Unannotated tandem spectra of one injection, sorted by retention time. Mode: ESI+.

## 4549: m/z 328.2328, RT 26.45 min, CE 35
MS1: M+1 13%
283.1773 [1.00], 284.2770 [0.11]

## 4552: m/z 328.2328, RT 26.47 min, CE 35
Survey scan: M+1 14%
283.1663 [1.00], 284.2343 [0.11]

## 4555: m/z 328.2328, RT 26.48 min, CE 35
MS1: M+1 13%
283.1651 [1.00], 284.1729 [0.11]

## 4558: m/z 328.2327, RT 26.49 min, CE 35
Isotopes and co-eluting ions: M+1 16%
283.0992 [1.00], 284.1354 [0.13]

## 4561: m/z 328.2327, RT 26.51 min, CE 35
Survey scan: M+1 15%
283.1644 [1.00], 284.1702 [0.12]

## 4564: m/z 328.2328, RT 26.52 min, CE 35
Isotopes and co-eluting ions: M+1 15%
283.1399 [1.00], 284.2114 [0.14]

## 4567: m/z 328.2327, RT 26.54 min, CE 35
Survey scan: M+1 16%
283.1290 [1.00], 284.1380 [0.12]

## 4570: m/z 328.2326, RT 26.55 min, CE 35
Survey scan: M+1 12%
283.1488 [1.00], 284.2053 [0.12]

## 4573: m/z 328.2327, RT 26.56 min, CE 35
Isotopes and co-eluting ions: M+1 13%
283.1653 [1.00], 284.1838 [0.11]

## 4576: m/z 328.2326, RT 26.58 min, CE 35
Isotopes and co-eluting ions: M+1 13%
283.1693 [1.00], 284.1987 [0.12]

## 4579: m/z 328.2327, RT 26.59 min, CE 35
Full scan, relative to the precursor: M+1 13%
283.1559 [1.00], 284.2926 [0.13]

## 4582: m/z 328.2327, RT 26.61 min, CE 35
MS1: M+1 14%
283.1180 [1.00], 284.1361 [0.14]

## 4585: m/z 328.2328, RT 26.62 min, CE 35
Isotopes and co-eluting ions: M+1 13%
283.1432 [1.00], 284.0690 [0.11]

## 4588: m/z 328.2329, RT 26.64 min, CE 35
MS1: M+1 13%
283.1133 [1.00], 284.1402 [0.11]

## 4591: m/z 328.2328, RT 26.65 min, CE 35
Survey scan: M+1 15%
283.1683 [1.00], 284.2714 [0.11]

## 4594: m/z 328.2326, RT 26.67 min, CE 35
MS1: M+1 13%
283.1086 [1.00], 284.1414 [0.13]

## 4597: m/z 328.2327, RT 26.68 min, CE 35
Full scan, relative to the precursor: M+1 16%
283.1343 [1.00], 284.1825 [0.11]

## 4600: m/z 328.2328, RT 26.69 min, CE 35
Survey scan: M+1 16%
283.1328 [1.00], 284.1351 [0.13]

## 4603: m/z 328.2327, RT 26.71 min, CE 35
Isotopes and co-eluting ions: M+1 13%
283.1582 [1.00], 284.2267 [0.12]

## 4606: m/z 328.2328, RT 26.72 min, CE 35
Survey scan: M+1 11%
283.1452 [1.00], 284.2241 [0.12]

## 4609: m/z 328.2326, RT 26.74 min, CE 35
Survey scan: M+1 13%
283.1064 [1.00], 284.1046 [0.12]

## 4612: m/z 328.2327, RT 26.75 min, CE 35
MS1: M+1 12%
283.1550 [1.00], 284.2139 [0.12]

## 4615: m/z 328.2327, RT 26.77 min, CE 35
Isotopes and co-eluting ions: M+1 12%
283.1591 [1.00], 284.1708 [0.09]

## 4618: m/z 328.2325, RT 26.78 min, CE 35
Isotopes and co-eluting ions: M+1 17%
283.1947 [1.00], 284.2903 [0.11]

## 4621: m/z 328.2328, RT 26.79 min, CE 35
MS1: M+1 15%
283.1620 [1.00], 284.2611 [0.12]

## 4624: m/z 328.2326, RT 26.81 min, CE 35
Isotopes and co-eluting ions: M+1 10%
283.1801 [1.00], 284.2482 [0.11]

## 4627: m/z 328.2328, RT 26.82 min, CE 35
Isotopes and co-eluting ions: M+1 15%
283.1051 [1.00], 284.1312 [0.12]

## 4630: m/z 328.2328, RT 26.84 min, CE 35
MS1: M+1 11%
283.1228 [1.00], 284.2095 [0.14]

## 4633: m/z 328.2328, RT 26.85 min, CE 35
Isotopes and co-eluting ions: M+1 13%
283.1516 [1.00], 284.1212 [0.12]

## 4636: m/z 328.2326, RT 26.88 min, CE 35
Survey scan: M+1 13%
283.1159 [1.00], 284.2343 [0.13]

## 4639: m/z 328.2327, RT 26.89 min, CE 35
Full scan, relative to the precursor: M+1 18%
283.1458 [1.00], 284.1730 [0.10]

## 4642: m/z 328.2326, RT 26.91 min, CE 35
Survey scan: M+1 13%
283.1322 [1.00], 284.1695 [0.12]

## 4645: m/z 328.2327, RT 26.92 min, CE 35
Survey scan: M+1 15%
283.1564 [1.00], 284.1790 [0.10]

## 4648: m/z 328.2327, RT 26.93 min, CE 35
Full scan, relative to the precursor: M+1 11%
283.1130 [1.00], 284.2280 [0.12]

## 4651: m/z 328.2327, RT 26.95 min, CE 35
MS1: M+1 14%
283.1780 [1.00], 284.1529 [0.11]

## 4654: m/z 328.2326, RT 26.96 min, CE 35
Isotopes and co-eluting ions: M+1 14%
283.1624 [1.00], 284.3228 [0.10]

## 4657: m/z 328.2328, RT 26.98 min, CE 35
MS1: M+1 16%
283.1802 [1.00], 284.1883 [0.10]

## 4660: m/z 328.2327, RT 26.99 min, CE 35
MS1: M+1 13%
283.1206 [1.00], 284.1799 [0.13]

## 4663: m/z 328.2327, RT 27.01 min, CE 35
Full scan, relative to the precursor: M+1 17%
283.1526 [1.00], 284.1815 [0.11]

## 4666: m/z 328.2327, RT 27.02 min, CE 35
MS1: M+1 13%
283.1053 [1.00], 284.2250 [0.11]

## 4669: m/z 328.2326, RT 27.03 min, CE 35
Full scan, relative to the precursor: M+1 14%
283.1688 [1.00], 284.2648 [0.10]

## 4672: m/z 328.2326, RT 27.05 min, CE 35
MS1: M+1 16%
283.1330 [1.00], 284.1622 [0.13]

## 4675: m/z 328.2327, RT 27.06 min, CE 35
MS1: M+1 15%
283.1140 [1.00], 284.1198 [0.12]

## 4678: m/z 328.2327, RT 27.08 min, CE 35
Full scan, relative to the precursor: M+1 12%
283.1660 [1.00], 284.2008 [0.10]

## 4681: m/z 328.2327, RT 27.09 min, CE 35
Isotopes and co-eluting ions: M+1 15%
283.1219 [1.00], 284.2080 [0.12]

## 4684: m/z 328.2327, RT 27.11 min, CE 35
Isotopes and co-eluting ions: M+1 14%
283.1214 [1.00], 284.1104 [0.12]

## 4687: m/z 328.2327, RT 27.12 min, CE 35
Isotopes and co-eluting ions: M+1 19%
283.1465 [1.00], 284.2157 [0.12]

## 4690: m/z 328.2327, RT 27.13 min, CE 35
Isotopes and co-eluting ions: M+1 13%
283.1134 [1.00], 284.1420 [0.12]

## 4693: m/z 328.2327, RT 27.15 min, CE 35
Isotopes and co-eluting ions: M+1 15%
283.1695 [1.00], 284.1839 [0.11]

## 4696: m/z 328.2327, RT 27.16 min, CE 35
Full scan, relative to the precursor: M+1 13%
283.0902 [1.00], 284.1883 [0.12]

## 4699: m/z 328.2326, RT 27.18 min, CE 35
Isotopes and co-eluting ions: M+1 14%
283.0984 [1.00], 284.1923 [0.13]

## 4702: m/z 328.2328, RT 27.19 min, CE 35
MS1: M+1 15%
283.1857 [1.00], 284.2073 [0.12]

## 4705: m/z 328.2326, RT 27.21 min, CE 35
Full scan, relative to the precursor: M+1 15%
283.0948 [1.00], 284.1626 [0.11]

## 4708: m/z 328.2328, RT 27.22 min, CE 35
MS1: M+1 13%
283.1336 [1.00], 284.1098 [0.13]

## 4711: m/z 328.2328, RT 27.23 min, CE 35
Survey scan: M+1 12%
283.1558 [1.00], 284.2841 [0.10]

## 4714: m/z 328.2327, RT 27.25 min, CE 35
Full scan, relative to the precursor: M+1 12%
283.1360 [1.00], 284.2322 [0.13]

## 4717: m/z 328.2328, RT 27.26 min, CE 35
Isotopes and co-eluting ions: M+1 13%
283.1115 [1.00], 284.2213 [0.11]

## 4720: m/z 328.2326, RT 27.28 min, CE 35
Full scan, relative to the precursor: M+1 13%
283.1177 [1.00], 284.2365 [0.13]

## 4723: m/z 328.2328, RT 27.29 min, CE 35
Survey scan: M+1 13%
283.1764 [1.00], 284.1851 [0.11]

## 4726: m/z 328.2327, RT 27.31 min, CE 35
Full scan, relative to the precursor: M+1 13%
283.1538 [1.00], 284.2844 [0.11]

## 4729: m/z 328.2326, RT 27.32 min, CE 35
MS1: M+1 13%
283.1238 [1.00], 284.1348 [0.12]

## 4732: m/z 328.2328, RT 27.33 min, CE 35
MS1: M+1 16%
283.1872 [1.00], 284.2756 [0.11]

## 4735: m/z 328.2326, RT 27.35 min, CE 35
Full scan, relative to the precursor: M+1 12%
283.1118 [1.00], 284.1385 [0.12]

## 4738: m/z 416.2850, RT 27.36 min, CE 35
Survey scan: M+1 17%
371.2299 [1.00], 372.2687 [0.17]

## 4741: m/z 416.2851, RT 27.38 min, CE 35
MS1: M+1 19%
371.1719 [1.00], 372.2582 [0.17]

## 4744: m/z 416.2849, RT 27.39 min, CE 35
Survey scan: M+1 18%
371.1437 [1.00], 372.2091 [0.13]

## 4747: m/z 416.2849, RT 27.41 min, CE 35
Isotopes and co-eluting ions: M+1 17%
371.2271 [1.00], 372.3066 [0.15]

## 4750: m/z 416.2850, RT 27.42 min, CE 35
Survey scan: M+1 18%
371.1865 [1.00], 372.1823 [0.16]

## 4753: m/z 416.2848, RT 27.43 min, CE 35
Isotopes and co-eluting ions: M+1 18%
371.1664 [1.00], 372.1476 [0.17]

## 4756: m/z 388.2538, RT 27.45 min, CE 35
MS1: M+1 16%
371.2053 [1.00], 372.2928 [0.14]

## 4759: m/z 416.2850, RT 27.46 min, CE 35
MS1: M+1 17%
371.2158 [1.00], 372.2737 [0.15]

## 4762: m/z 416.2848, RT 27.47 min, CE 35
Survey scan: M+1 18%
371.1886 [1.00], 372.1797 [0.15]

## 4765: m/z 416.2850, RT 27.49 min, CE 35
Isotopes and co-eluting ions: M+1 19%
371.1394 [1.00], 372.2452 [0.16]

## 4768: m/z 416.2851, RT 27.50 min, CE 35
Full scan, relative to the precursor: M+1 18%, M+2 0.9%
371.1460 [1.00], 372.2439 [0.15]

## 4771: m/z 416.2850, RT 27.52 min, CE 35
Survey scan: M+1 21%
371.2151 [1.00], 372.1729 [0.15]

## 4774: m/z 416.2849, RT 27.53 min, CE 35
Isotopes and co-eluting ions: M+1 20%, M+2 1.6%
371.1468 [1.00], 372.2689 [0.16]

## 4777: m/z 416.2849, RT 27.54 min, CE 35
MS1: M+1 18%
371.1801 [1.00], 372.1667 [0.16]

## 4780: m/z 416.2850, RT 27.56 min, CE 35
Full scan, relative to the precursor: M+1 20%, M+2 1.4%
371.2111 [1.00], 372.1751 [0.15]

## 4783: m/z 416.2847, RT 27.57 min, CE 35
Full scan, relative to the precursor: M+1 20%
371.1910 [1.00], 372.1581 [0.14]

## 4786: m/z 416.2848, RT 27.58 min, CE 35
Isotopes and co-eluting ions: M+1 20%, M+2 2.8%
371.2069 [1.00], 372.2494 [0.15]

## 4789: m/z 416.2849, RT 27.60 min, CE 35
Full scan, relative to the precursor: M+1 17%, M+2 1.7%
371.1852 [1.00], 372.1691 [0.15]

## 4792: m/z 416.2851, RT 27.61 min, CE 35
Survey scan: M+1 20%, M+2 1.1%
371.1709 [1.00], 372.1539 [0.16]

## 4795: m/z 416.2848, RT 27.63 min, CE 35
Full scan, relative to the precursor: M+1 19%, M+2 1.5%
371.1644 [1.00], 372.2859 [0.14]

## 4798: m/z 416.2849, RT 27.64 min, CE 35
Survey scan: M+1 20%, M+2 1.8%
371.2010 [1.00], 372.2012 [0.14]

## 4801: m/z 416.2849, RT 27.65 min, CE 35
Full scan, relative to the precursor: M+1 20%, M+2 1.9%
371.2001 [1.00], 372.1836 [0.15]

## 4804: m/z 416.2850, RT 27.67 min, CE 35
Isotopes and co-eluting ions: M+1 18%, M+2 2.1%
371.2100 [1.00], 372.1800 [0.15]

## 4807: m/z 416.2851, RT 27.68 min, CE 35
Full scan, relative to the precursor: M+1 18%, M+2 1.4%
371.2371 [1.00], 372.1680 [0.16]

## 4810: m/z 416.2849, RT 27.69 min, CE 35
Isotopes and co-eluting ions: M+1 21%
371.2042 [1.00], 372.2579 [0.15]

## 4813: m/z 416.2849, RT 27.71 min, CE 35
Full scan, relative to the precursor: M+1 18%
371.2129 [1.00], 372.1912 [0.16]

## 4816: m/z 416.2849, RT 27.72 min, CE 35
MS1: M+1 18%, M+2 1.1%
371.1673 [1.00], 372.2744 [0.13]

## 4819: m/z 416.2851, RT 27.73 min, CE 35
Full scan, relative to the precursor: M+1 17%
371.1664 [1.00], 372.2345 [0.15]

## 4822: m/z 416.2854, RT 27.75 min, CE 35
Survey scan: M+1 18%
371.2194 [1.00], 372.2884 [0.15]

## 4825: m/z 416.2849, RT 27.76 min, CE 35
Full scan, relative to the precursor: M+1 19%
371.1765 [1.00], 372.1312 [0.14]

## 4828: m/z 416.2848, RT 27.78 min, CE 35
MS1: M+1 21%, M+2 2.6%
371.1910 [1.00], 372.1928 [0.17]

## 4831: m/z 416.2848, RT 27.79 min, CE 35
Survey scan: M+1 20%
371.2320 [1.00], 372.2681 [0.15]

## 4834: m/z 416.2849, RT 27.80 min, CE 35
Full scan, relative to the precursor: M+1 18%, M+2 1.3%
371.2067 [1.00], 372.1424 [0.15]

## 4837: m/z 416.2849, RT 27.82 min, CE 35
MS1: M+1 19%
371.1753 [1.00], 372.2460 [0.16]

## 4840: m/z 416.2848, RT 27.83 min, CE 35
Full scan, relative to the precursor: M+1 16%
371.1986 [1.00], 372.2686 [0.15]

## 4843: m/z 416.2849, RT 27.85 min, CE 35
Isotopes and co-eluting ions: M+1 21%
371.1753 [1.00], 372.2624 [0.17]

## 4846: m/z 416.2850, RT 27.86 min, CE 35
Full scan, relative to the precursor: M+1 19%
371.2081 [1.00], 372.1983 [0.16]

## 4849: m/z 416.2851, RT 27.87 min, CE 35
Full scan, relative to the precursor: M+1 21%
371.1931 [1.00], 372.1305 [0.16]

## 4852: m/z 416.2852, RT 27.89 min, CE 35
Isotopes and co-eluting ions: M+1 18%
371.1892 [1.00], 372.2591 [0.14]

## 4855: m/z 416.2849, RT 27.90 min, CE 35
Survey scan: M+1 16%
371.1951 [1.00], 372.1783 [0.14]

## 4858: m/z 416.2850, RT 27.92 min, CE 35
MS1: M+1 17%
371.1688 [1.00], 372.1768 [0.15]

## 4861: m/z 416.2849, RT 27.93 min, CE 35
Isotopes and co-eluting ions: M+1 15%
371.2199 [1.00], 372.2694 [0.17]

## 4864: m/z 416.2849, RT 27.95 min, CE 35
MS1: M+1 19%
371.1707 [1.00], 372.1867 [0.15]

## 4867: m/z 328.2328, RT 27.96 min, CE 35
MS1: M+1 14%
283.1517 [1.00], 284.1608 [0.11]

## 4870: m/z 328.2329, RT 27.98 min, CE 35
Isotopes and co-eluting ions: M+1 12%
283.1810 [1.00], 284.1954 [0.12]

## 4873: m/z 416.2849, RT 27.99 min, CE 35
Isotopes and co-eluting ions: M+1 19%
371.2149 [1.00], 372.2975 [0.17]

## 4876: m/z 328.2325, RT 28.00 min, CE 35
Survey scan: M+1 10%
283.1628 [1.00], 284.2419 [0.10]

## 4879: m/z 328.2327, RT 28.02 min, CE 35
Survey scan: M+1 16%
283.1237 [1.00], 284.1765 [0.13]

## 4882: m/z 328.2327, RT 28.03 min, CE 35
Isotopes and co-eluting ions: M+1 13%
283.1172 [1.00], 284.2206 [0.13]

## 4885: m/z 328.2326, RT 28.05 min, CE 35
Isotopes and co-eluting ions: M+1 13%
283.1111 [1.00], 284.1317 [0.12]

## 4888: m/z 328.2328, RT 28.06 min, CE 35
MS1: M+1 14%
283.1078 [1.00], 284.1606 [0.13]

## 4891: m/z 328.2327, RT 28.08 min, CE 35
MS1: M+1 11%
283.1429 [1.00], 284.2148 [0.10]

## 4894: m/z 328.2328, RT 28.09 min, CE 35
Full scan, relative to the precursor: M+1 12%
283.1877 [1.00], 284.2559 [0.12]

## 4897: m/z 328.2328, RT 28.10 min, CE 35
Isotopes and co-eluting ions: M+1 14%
283.1338 [1.00], 284.1901 [0.13]

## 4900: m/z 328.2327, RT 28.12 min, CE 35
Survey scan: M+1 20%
283.1425 [1.00], 284.1638 [0.13]

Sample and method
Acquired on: LTQ-FT (Thermo Fisher Scientific)
Run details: blank injection
Dataset: Lotus japonicus flower metabolite analysis
Repository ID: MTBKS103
